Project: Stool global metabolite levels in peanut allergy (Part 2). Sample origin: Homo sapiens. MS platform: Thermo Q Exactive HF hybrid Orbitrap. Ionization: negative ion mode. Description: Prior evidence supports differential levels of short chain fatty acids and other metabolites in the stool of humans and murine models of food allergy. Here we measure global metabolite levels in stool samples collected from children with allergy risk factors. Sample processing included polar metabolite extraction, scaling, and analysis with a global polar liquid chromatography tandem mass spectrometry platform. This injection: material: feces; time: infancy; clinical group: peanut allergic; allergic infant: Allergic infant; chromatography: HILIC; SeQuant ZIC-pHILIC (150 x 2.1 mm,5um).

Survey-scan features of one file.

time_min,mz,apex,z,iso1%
9.87,389.093,5.7e4,-,-
9.87,276.120,5.7e4,-,-
9.90,101.023,2.7e5,-,-
9.90,386.131,1.9e5,1,12
9.90,373.209,1.9e5,-,-
9.90,144.074,1.1e5,-,-
9.90,327.130,9.8e4,-,-
9.90,115.076,9.8e4,-,-
9.90,237.040,8.6e4,-,-
9.90,164.538,8.6e4,-,-
9.90,165.544,8.6e4,-,-
9.90,291.066,8.1e4,-,-
9.90,227.041,7.3e4,-,-
9.90,101.060,7.1e4,-,-
9.90,249.023,7.0e4,-,-
9.90,113.035,5.6e4,-,-
9.93,367.125,4.3e5,1,17
9.93,135.000,2.6e5,-,-
9.93,158.118,1.7e5,-,-
9.93,551.221,1.6e5,1,16
9.93,327.093,1.4e5,-,-
9.93,356.120,1.2e5,-,-
9.93,91.039,1.2e5,-,-
9.93,142.050,1.0e5,-,-
9.93,224.056,1.0e5,-,-
9.93,119.034,1.0e5,-,-
9.93,222.098,9.1e4,-,-
9.93,197.067,8.0e4,-,-
9.93,99.044,7.8e4,-,-
9.93,146.082,7.0e4,-,-
9.93,365.120,6.7e4,-,-
9.93,89.039,6.7e4,-,-
9.93,201.076,6.7e4,-,-
9.93,80.011,6.5e4,-,-
9.93,140.035,5.8e4,-,-
9.96,359.120,4.2e5,1,15
9.96,250.096,2.7e5,-,-
9.96,277.086,2.6e5,-,-
9.96,308.067,2.1e5,-,-
9.96,333.130,2.0e5,-,-
